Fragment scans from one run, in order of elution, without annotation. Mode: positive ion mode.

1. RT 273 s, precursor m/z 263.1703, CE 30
#1 101.0090:19
#2 117.9501:6
#3 119.0194:100
#4 137.0297:47
#5 143.0301:7
#6 160.0448:8
#7 161.0409:31
#8 161.0661:95
#9 179.0523:23
#10 179.0759:73

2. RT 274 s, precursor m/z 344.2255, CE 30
#1 50.8768:5
#2 58.6289:6
#3 60.2621:6
#4 62.1969:6
#5 91.5537:40
#6 141.2779:7
#7 154.6180:7
#8 206.5434:6
#9 226.3679:6
#10 241.2360:14
#11 284.2943:100

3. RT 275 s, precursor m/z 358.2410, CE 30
#1 52.0579:57
#2 54.6136:62
#3 54.7110:65
#4 54.7915:62
#5 80.1390:74
#6 94.9158:72
#7 105.3294:71
#8 157.0336:76
#9 183.2908:100
#10 221.3829:76

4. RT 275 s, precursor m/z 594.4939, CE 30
#1 54.9996:58
#2 89.0604:100
#3 114.0498:71
#4 133.0860:70
#5 250.1212:71

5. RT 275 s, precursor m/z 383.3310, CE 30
#1 56.0261:15
#2 65.0809:15
#3 153.1494:18
#4 159.9093:16
#5 160.8774:21
#6 175.9494:17
#7 383.3302:100

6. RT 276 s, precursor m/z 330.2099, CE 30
#1 85.0630:75
#2 98.9842:80
#3 134.9371:84
#4 151.1280:76
#5 233.2156:85
#6 296.6794:100
#7 316.1919:87

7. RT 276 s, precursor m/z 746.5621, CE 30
#1 57.9611:37
#2 89.0605:100
#3 174.9812:48
#4 265.1034:54
#5 370.9831:51
#6 406.4968:61
#7 523.6093:56
#8 538.3745:55
#9 622.2123:55

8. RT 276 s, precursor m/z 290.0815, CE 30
#1 97.1042:12
#2 169.0857:13
#3 205.9884:100
#4 246.0179:17

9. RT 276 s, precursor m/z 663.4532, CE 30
#1 66.2697:30
#2 74.1990:32
#3 91.5521:50
#4 115.4746:36
#5 193.2899:37
#6 347.5035:50
#7 439.2011:42
#8 495.2652:100
#9 541.4720:54

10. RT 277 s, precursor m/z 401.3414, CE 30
#1 78.0951:26
#2 81.0700:26
#3 100.1291:25
#4 119.0491:32
#5 119.0977:30
#6 133.8534:31
#7 152.0623:29
#8 315.8227:30
#9 401.3405:100

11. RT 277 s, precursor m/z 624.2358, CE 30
#1 91.0580:30
#2 225.0417:36
#3 239.0940:100
#4 526.8696:32

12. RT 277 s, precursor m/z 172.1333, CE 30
#1 57.0709:63
#2 59.9913:20
#3 112.0760:100
#4 116.0533:15
#5 172.1326:75

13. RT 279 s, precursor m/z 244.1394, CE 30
#1 51.9333:10
#2 54.8948:10
#3 101.0092:15
#4 119.0193:100
#5 137.0296:40
#6 142.0350:48
#7 160.0455:40
#8 161.0657:77
#9 169.0861:12
#10 179.0766:55
#11 202.0833:14
#12 226.1803:17

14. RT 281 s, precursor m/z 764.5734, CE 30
#1 64.0126:12
#2 102.1284:100
#3 188.1577:16
#4 219.1722:15
#5 248.0891:14
#6 655.0835:17
#7 682.7176:19
#8 705.1328:18

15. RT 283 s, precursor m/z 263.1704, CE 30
#1 101.0092:20
#2 119.0194:100
#3 132.1387:11
#4 137.0297:37
#5 146.8630:8
#6 160.0453:7
#7 161.0406:20
#8 161.0659:95
#9 179.0533:10
#10 179.0765:64

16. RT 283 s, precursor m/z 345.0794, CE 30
#1 52.9164:11
#2 61.0682:11
#3 81.0802:11
#4 100.1346:11
#5 127.0782:12
#6 144.1132:11
#7 183.0261:13
#8 185.0425:15
#9 241.2355:15
#10 284.2951:100
#11 285.2982:36
#12 345.0789:56

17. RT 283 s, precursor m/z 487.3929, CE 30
#1 88.1128:100
#2 91.5510:7
#3 99.2355:6
#4 102.1283:36
#5 364.5843:6

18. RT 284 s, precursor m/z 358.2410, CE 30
#1 55.9498:82
#2 77.0616:94
#3 89.0951:80
#4 89.9062:79
#5 350.3368:100

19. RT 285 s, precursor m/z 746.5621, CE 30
#1 65.9653:87
#2 73.0335:90
#3 80.0251:83
#4 145.9280:100

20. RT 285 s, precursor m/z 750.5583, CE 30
#1 88.1127:100
#2 102.9963:37
#3 115.9326:39
#4 191.2369:35
#5 192.9410:34
#6 202.1247:36
#7 454.9526:37
#8 463.1479:41
#9 622.9202:37

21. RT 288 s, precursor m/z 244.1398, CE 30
#1 101.0090:17
#2 119.0193:100
#3 124.0249:5
#4 137.0296:48
#5 142.0350:57
#6 143.0562:5
#7 160.0457:21
#8 161.0660:82
#9 179.0764:56
#10 184.0821:6

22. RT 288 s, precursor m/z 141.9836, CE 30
#1 58.0660:22
#2 118.9674:55
#3 124.0393:100

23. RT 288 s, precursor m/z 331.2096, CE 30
#1 58.2851:11
#2 59.8848:12
#3 63.8026:13
#4 70.3380:12
#5 91.5513:20
#6 91.5563:13
#7 109.3850:13
#8 110.4302:11
#9 124.8062:12
#10 131.5850:13
#11 152.2988:14
#12 228.1596:34
#13 303.6290:12
#14 331.2088:100

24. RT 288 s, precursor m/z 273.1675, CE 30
#1 50.7771:8
#2 72.2285:7
#3 91.5543:28
#4 95.1747:7
#5 103.3583:6
#6 104.3260:6
#7 181.9674:6
#8 236.0156:7
#9 273.1668:100

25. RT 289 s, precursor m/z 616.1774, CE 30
#1 79.8193:47
#2 80.1087:40
#3 91.5520:100
#4 287.1631:61
#5 373.6015:57
#6 555.4411:59

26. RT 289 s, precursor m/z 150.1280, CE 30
#1 53.8323:6
#2 60.5798:6
#3 61.7402:7
#4 66.5623:7
#5 71.1559:7
#6 75.7254:9
#7 79.6194:7
#8 91.4225:7
#9 91.5522:23
#10 97.7859:8
#11 128.9159:8
#12 150.1277:100

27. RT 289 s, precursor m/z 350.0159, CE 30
#1 68.9489:23
#2 80.0005:27
#3 190.0154:31
#4 190.0509:100
#5 265.9438:29
#6 313.1368:29
#7 320.8280:27
#8 330.1877:34

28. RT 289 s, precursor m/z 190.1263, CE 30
#1 77.6231:22
#2 91.5547:19
#3 105.8842:19
#4 110.0900:19
#5 174.7595:20
#6 182.6412:27
#7 190.1259:100

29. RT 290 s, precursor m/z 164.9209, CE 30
#1 56.6994:43
#2 58.3770:43
#3 60.4704:40
#4 63.6840:42
#5 91.5548:100
#6 132.4609:49
#7 164.9208:66

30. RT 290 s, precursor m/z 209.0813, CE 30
#1 63.9260:14
#2 68.9442:13
#3 149.0232:100

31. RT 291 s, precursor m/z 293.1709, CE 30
#1 54.9569:49
#2 101.0599:100
#3 128.9539:71
#4 218.9306:62

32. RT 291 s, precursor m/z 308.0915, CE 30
#1 77.9453:96
#2 82.9197:83
#3 98.9844:100
#4 147.8380:86
#5 216.9309:89
#6 259.7490:92

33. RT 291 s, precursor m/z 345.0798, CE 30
#1 59.0614:33
#2 137.9267:27
#3 233.9617:32
#4 345.0790:100

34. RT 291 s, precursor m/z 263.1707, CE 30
#1 101.0093:19
#2 119.0192:100
#3 137.0295:30
#4 161.0660:78
#5 165.8088:16
#6 179.0401:15
#7 179.0763:75

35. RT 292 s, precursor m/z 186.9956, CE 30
#1 88.0221:100
#2 104.9928:69
#3 117.8854:24

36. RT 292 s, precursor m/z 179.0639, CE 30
#1 107.1256:10
#2 115.9306:9
#3 163.3932:12
#4 179.0639:100

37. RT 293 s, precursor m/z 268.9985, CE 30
#1 104.9928:100
#2 222.9751:8
#3 223.1801:20
#4 238.7273:8

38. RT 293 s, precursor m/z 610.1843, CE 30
#1 50.7063:20
#2 54.6828:21
#3 87.5575:25
#4 89.4871:25
#5 91.5520:100
#6 98.3522:23
#7 121.6205:26
#8 133.5022:27
#9 222.7019:28
#10 236.7686:25
#11 276.8046:26
#12 285.0130:30

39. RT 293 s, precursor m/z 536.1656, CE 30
#1 54.9042:40
#2 56.9514:41
#3 182.7756:43
#4 299.0623:100

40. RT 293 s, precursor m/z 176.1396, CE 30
#1 58.9585:21
#2 77.9715:27
#3 118.0865:100
#4 150.0766:40
#5 176.1433:53

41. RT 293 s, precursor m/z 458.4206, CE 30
#1 52.2698:20
#2 58.8440:15
#3 62.7529:16
#4 73.7875:16
#5 88.1126:100
#6 92.5396:19
#7 111.1858:20
#8 122.6751:17
#9 123.0228:19
#10 147.5560:20
#11 158.6268:19
#12 338.5393:19
#13 400.0667:24

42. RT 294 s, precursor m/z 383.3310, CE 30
#1 59.9303:24
#2 86.0130:24
#3 91.5522:26
#4 97.3469:24
#5 137.5085:28
#6 161.4220:36
#7 219.6191:25
#8 246.4809:24
#9 383.3298:100

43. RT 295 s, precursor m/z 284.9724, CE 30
#1 91.5517:93
#2 109.9246:100
#3 121.6466:86
#4 220.4250:90
#5 221.6655:84
#6 223.0193:93
#7 231.4281:94
#8 232.3967:88
#9 237.4590:86

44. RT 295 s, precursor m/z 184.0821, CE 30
#1 70.9618:37
#2 83.8862:38
#3 86.0970:100

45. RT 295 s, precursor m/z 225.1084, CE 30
#1 101.0101:11
#2 102.1280:22
#3 119.0196:62
#4 137.0295:28
#5 142.0352:100
#6 160.0454:43
#7 161.0659:26
#8 179.0770:39

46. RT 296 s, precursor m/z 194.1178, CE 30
#1 58.0863:10
#2 135.0439:32
#3 194.1175:100

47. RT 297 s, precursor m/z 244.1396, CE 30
#1 101.0093:10
#2 119.0194:100
#3 123.9923:7
#4 137.0297:41
#5 142.0352:46
#6 160.0459:16
#7 161.0659:57
#8 179.0415:7
#9 179.0762:53
#10 203.7609:7
#11 205.1045:7

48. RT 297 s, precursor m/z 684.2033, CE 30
#1 105.0100:80
#2 129.9297:70
#3 140.9215:76
#4 372.0854:83
#5 372.7850:100
#6 416.3817:96

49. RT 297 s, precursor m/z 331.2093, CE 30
#1 52.4581:23
#2 52.8119:23
#3 71.3149:27
#4 89.5837:27
#5 91.5525:41
#6 124.2374:36
#7 136.6026:27
#8 138.1285:30
#9 150.2949:31
#10 249.7428:30
#11 331.2089:100

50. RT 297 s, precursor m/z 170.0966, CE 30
#1 50.0254:6
#2 93.0584:10
#3 111.0843:6
#4 111.0920:12
#5 170.0967:100

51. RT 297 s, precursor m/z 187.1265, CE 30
#1 52.0005:14
#2 83.0859:23
#3 88.0224:100
#4 97.9812:16
#5 104.9929:62
#6 187.1268:68

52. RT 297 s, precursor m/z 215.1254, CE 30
#1 60.6789:21
#2 63.5718:18
#3 71.6129:19
#4 91.5537:22
#5 117.2693:22
#6 117.9231:21
#7 118.5243:24
#8 126.2938:21
#9 194.1895:22
#10 215.1252:100

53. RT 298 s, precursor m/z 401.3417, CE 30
#1 54.8074:17
#2 72.2966:20
#3 82.2824:20
#4 82.6330:22
#5 83.3272:19
#6 91.5534:100
#7 127.8768:18
#8 132.3901:21
#9 401.3419:33

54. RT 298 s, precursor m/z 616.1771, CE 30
#1 51.4237:48
#2 67.2519:44
#3 67.9622:44
#4 71.0861:50
#5 78.4005:51
#6 80.6281:52
#7 86.5872:52
#8 91.5526:100
#9 114.4669:50
#10 161.6011:48
#11 616.1804:69

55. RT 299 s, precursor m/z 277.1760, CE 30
#1 60.0419:15
#2 78.9289:17
#3 128.8782:18
#4 130.0865:22
#5 174.1130:56
#6 272.1877:21
#7 277.1752:100

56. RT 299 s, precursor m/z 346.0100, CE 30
#1 58.9425:69
#2 63.0601:74
#3 65.0859:100
#4 84.9739:76
#5 140.1549:83

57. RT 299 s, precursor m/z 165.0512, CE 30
#1 51.9538:46
#2 72.8849:52
#3 113.9366:44
#4 119.0196:75
#5 142.0353:100
#6 161.1720:64

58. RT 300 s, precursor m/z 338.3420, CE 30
#1 53.1202:31
#2 58.0053:30
#3 63.5721:36
#4 84.1405:33
#5 84.4606:32
#6 87.2511:34
#7 87.4001:34
#8 91.5535:100
#9 120.6491:36
#10 131.4556:36
#11 179.7408:38
#12 221.0694:41

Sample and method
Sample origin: Homo sapiens
Acquired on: Thermo Q Exactive Orbitrap
Method: reversed-phase C18, positive mode
Extract: methanol
Material: whole blood
Clinical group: healthy control
Sample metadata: chromatography: Reversed phase; Phenomenex Kinetex C18 (30 x 2.1mm,1.7um); disease state: Healthy control
Data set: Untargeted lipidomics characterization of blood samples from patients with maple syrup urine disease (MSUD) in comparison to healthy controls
